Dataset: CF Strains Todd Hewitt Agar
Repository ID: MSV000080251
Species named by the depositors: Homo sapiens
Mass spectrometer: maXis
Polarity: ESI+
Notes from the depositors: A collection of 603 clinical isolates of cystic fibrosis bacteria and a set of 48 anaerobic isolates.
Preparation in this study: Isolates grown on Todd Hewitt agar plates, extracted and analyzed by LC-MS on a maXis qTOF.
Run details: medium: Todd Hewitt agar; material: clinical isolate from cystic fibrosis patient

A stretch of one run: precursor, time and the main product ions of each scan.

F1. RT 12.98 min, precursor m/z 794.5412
(85.0468 16)
(130.1570 69)
(132.0969 25)
(495.2730 27)
(551.3314 64)
(552.3300 55)
(607.3865 100)
(607.4552 22)
(608.3925 48)
(663.4499 84)
(664.4531 39)
(726.5394 21)
(790.5858 17)
(792.5561 17)

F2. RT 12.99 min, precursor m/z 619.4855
(90.9764 13)
(157.1008 12)
(176.0596 14)
(182.8927 13)
(276.9492 13)
(298.0190 12)
(505.3501 16)
(506.3576 12)
(507.3616 28)
(616.4536 21)
(616.5855 21)
(617.4056 31)
(617.4683 60)
(619.4835 100)

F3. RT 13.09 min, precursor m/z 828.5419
(148.0816 11)
(165.1100 35)
(166.0656 14)
(166.0952 100)
(167.0819 13)
(167.1043 22)
(317.9103 13)
(496.3537 11)
(515.7479 11)
(606.4143 12)
(663.4431 13)
(665.5612 12)
(675.4962 11)
(685.4337 17)

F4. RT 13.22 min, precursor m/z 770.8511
(75.0769 9)
(90.9771 16)
(156.0370 9)
(167.0132 8)
(195.0007 15)
(226.9503 100)
(276.9309 8)
(359.9792 10)
(362.8515 11)
(362.9247 31)
(365.9481 8)
(430.9134 21)
(489.8777 7)
(768.4752 7)
